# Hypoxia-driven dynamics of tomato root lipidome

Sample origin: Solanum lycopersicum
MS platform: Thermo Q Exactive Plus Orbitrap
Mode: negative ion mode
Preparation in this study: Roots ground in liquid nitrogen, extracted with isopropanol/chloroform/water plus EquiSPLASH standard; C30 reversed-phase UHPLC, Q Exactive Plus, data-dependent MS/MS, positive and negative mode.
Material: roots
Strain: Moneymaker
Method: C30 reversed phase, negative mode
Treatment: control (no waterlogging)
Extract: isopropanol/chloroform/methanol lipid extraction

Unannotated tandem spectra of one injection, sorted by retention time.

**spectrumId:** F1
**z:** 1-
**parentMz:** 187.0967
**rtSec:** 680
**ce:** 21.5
187.0967:100
125.0957:47
159.8925:23
143.8977:14
142.8970:11
158.8917:10
113.9248:9
99.9243:7
115.9191:5
166.0731:4
53.0065:3
130.8327:3

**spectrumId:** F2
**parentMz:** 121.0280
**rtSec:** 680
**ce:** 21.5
121.0280:100
70.2411:19
70.2455:11
94.3961:4
73.6834:4
98.8237:3
58.8197:3
78.8569:3
109.9787:3
75.2219:3

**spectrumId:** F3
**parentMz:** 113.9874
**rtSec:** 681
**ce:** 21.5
68.9942:100
69.9975:86
113.9878:16
97.9297:13

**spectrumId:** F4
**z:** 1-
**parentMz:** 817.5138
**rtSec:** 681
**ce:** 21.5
817.5133:100
643.5445:2
614.5559:2
269.0139:2
768.1023:2

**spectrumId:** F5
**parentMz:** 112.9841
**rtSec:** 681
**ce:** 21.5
68.9942:100
112.9841:10

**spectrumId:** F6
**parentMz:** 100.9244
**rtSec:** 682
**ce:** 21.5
100.9245:100
88.9928:2

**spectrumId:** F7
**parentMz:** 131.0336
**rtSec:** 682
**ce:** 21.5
113.9247:100
71.0228:41
99.9241:37
87.0436:27
85.0642:18

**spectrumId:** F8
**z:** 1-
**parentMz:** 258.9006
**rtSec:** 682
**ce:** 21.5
200.8580:100
99.9240:4

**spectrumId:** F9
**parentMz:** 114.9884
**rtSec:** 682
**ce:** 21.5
99.9242:100
68.9942:33
97.9300:10
114.9881:5
96.1285:3

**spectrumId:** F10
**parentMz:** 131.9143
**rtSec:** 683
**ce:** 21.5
115.9193:100
99.9243:10
100.9320:5

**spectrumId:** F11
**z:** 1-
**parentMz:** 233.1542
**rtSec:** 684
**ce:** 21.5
233.1542:100
188.9416:2
192.1895:2
191.8608:2
71.9280:2
85.9365:1
92.9869:1

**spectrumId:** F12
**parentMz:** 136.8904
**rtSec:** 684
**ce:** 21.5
136.8904:100
93.0331:11
93.0442:7
89.9206:5
